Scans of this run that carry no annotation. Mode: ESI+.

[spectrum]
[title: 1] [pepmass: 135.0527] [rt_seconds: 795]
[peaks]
107.068 <31>
120.083 <30>
121.090 <100>
122.852 <7>

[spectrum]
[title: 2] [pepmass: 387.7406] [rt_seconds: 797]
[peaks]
214.917 <51>
232.931 <29>
250.940 <31>
267.165 <29>
280.301 <28>
285.169 <29>
335.183 <25>
337.202 <28>
341.179 <100>
359.189 <37>

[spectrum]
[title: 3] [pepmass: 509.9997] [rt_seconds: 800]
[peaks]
226.950 <71>
275.149 <65>
350.095 <60>
398.798 <58>
415.773 <91>
415.801 <60>
416.288 <59>
451.275 <100>
502.859 <68>
507.347 <66>

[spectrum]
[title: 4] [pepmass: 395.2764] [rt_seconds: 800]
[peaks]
93.071 <88>
119.089 <70>
181.023 <66>
248.980 <67>
317.188 <98>
329.864 <71>
331.212 <92>
335.189 <73>
367.186 <100>
374.803 <67>

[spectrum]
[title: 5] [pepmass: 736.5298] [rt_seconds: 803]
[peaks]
123.121 <19>
133.099 <20>
159.118 <24>
184.069 <41>
212.152 <17>
293.290 <28>
359.255 <100>
360.259 <52>
378.271 <46>
452.321 <19>

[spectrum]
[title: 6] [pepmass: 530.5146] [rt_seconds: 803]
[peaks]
377.464 <68>
396.874 <82>
403.788 <74>
415.318 <69>
442.987 <67>
443.544 <58>
456.835 <100>
468.503 <57>
470.235 <56>
519.016 <61>

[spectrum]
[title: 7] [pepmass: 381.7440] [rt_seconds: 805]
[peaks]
123.117 <44>
197.031 <39>
205.966 <40>
209.083 <39>
308.867 <39>
318.853 <55>
323.219 <42>
327.884 <50>
341.170 <100>
349.217 <59>

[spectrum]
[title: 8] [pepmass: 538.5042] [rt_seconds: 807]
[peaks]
404.490 <31>
410.295 <36>
433.485 <35>
451.481 <70>
464.872 <40>
480.481 <41>
480.976 <34>
498.493 <100>
498.657 <32>
507.494 <70>

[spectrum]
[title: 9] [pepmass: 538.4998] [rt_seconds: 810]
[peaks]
348.077 <20>
395.480 <18>
442.486 <31>
451.487 <20>
480.490 <25>
489.462 <19>
498.496 <100>
498.997 <34>
507.500 <38>
516.604 <17>

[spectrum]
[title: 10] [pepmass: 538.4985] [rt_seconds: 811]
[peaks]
424.468 <30>
442.481 <62>
451.489 <40>
464.869 <21>
466.912 <19>
480.486 <45>
498.488 <73>
499.132 <21>
499.492 <20>
507.499 <100>

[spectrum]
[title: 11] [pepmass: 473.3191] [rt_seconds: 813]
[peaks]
150.011 <52>
200.056 <38>
267.114 <38>
268.117 <37>
270.124 <37>
341.231 <36>
393.272 <37>
431.847 <36>
444.311 <38>
473.319 <100>

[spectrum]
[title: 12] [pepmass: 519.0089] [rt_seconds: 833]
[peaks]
340.893 <38>
381.835 <47>
393.896 <37>
442.480 <70>
442.999 <41>
451.486 <100>
480.984 <43>
498.486 <62>
507.494 <46>
508.485 <39>

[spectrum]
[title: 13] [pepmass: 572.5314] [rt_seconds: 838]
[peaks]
293.147 <39>
374.860 <50>
425.874 <44>
457.806 <42>
468.856 <40>
494.322 <44>
526.505 <100>
526.999 <48>
527.994 <46>
528.486 <59>

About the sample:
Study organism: Bryozoan and Tunicates
Instrument: maXis
Preparation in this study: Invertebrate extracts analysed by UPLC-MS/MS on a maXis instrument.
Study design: Extracts of bryozoan and tunicate invertebrates from a reef were profiled by UPLC-MS/MS for molecular networking.
Sample: material: invertebrate extract (bryozoan or tunicate); method: UPLC-MS/MS, maXis
Data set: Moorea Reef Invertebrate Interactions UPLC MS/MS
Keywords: SILAC, Yeast
